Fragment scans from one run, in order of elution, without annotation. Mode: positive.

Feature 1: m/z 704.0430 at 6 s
strong (>30%): 644.0115
medium (5-30%): 602.0327 645.0196 646.0234

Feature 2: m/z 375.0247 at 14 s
strong (>30%): 375.0238 285.0279
medium (5-30%): 112.8976 114.8950 220.0024 215.9667 243.0701 331.0479 287.0598 225.0604 271.0123
weak (<5%): 80.9501 205.9744 317.0237 147.9803 116.8928 207.0463 303.0375 269.0527 122.9293

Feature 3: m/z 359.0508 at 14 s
strong (>30%): 269.0541 359.0507 301.0444 199.9946
medium (5-30%): 204.0282 132.0059 255.0379 257.0541 146.0216 270.0579 243.0393 126.9769 226.0099 175.0485 315.0596 189.0643 287.0660
weak (<5%): 160.0375 283.0341 271.0689 112.8984

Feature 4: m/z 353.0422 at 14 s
strong (>30%): 353.0428
medium (5-30%): 295.0355 220.0024 219.0546 161.9951 249.0263
weak (<5%): 291.0340 147.9785 112.8991 193.9860 309.0466 191.0224 165.9810 263.0448 96.9580 114.8945 265.0537 247.0419 277.0251 149.9843 237.0604 297.0375 293.0167 96.9229 233.0334 251.0438 261.0894 94.9425 121.9926 154.0267 183.9942 267.0309 191.9984 296.0414 351.0884 281.0469

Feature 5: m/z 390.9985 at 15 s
strong (>30%): 391.0008 301.0030 359.0501
medium (5-30%): 269.0544 332.9936 199.9937 96.9233 286.9866 235.9785 114.8963 303.0024 112.8977 302.0054 315.0609 204.0300 231.9461 255.0405 191.0246 257.0539
weak (<5%): 163.9540 279.0647 132.0065 287.0594 98.9205

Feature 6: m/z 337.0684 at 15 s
strong (>30%): 337.0685 279.0618 204.0281 132.0054 146.0215 203.0812
medium (5-30%): 178.0125 175.0492 233.0554 138.0547 261.0516 160.0381 221.0555 247.0704 217.0602 235.0704 221.0906 189.0657 280.0637
weak (<5%): 182.0457 164.0338 134.0212 190.0133 203.0441 147.0254 103.9866

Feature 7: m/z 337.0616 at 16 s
strong (>30%): 337.0617 204.0239 279.0562 132.0027 146.0184 203.0760
medium (5-30%): 175.0453 178.0081 233.0513 138.0525 261.0461 217.0578 160.0346 221.0512 247.0650 221.0877 280.0595 189.0619 134.0186
weak (<5%): 235.0647 203.0414 182.0428 190.0092 205.0261 164.0281 191.0759

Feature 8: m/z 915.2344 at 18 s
strong (>30%): 331.0521
medium (5-30%): 623.1358 332.0555 333.0531 337.0617
weak (<5%): 624.1378

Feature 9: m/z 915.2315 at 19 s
strong (>30%): 331.0516
medium (5-30%): 623.1367 315.0797 332.0561 333.0536 337.0619
weak (<5%): 349.0593 624.1389

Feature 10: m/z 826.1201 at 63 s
strong (>30%): 622.0284 188.0715
medium (5-30%): 623.0302 205.0974
weak (<5%): 249.0609

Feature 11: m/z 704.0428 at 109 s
strong (>30%): 644.0095
medium (5-30%): 645.0105

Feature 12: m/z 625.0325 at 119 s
strong (>30%): 622.0286
medium (5-30%): 623.0326 540.0067
weak (<5%): 477.9888

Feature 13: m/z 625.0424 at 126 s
strong (>30%): 622.0285
medium (5-30%): 623.0315 540.0062
weak (<5%): 477.9891

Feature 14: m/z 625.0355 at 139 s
strong (>30%): 622.0290
medium (5-30%): 623.0319 540.0057
weak (<5%): 477.9895

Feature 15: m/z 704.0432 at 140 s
strong (>30%): 644.0098
medium (5-30%): 645.0129 602.0253

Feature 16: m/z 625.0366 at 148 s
strong (>30%): 622.0287
medium (5-30%): 623.0316 540.0056 477.9894

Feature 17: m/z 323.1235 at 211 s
strong (>30%): 323.1232
weak (<5%): 220.0870

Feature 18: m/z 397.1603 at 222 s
strong (>30%): 397.1599
medium (5-30%): 361.1853
weak (<5%): 175.1203 362.1869 120.0817 141.0653

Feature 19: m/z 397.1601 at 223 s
strong (>30%): 397.1600
medium (5-30%): 361.1840
weak (<5%): 362.1857

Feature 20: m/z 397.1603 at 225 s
strong (>30%): 397.1600
medium (5-30%): 361.1824
weak (<5%): 362.1819 331.1728 259.1122

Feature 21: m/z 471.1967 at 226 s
strong (>30%): 471.1966
medium (5-30%): 435.2213
weak (<5%): 436.2233 437.2275 259.1167 113.0217

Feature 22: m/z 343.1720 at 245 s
strong (>30%): 343.1727
medium (5-30%): 341.1567 209.0454
weak (<5%): 245.0953

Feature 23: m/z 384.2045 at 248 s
strong (>30%): 384.2044
medium (5-30%): 381.1490

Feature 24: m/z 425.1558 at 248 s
strong (>30%): 425.1554
medium (5-30%): 389.1789
weak (<5%): 331.2115 313.2050 262.1766

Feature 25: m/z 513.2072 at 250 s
strong (>30%): 513.2073
medium (5-30%): 477.2278
weak (<5%): 453.1886 455.1797

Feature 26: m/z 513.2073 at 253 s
strong (>30%): 513.2068
medium (5-30%): 477.2321
weak (<5%): 478.2318 453.1917 259.1138 510.3101

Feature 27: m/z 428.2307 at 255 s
strong (>30%): 428.2306
medium (5-30%): 425.2206
weak (<5%): 277.0985 177.1125 425.7253 426.2350 89.0605

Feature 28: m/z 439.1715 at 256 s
strong (>30%): 439.1703
medium (5-30%): 403.1943
weak (<5%): 404.1986

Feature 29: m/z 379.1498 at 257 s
strong (>30%): 379.1495
medium (5-30%): 343.1756 377.1797

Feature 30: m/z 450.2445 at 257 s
strong (>30%): 450.2431
weak (<5%): 447.2341 447.7379 417.2109 161.0650 89.0596 233.0649 436.2771 437.2277 133.0793 341.2353 379.1506

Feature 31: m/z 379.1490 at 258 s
strong (>30%): 379.1493
medium (5-30%): 343.1722
weak (<5%): 287.1466 344.1775

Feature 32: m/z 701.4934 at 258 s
strong (>30%): 701.4937
medium (5-30%): 644.0098
weak (<5%): 699.3513 645.0162

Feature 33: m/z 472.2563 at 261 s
strong (>30%): 472.2567
medium (5-30%): 469.2502
weak (<5%): 470.2599 290.2121 469.7482 133.0858 469.1590 447.2341 470.1684 177.1119 89.0581

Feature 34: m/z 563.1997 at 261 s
strong (>30%): 563.1991
medium (5-30%): 527.2186
weak (<5%): 345.1895 529.2222 528.2233 491.2422 80.9486 113.0226 530.2281

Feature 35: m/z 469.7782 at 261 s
strong (>30%): 467.2307

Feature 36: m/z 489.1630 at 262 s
strong (>30%): 489.1626
medium (5-30%): 453.1850
weak (<5%): 455.1868 417.2112 487.2605 271.1470 454.1895 80.9476 194.9419 158.9665

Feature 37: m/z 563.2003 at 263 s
strong (>30%): 563.1990
medium (5-30%): 527.2242 389.2268 529.2194
weak (<5%): 494.2704 412.9947

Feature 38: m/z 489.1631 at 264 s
strong (>30%): 489.1627
medium (5-30%): 453.1848
weak (<5%): 455.1856 454.1857 417.2127 385.0503

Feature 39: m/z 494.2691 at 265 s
strong (>30%): 491.1597 492.1627
medium (5-30%): 455.1867 494.2683

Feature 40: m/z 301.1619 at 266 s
strong (>30%): 301.1611 255.1558
medium (5-30%): 197.1181 194.9368 256.1609 241.0958

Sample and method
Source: Homo sapiens
Mass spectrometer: maXis
Preparation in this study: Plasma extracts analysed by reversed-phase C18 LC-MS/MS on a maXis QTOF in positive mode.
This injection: material: blood plasma; method: C18 reversed phase, positive mode, maXis QTOF
Dataset: ONR - Human-Plasma - QTOF
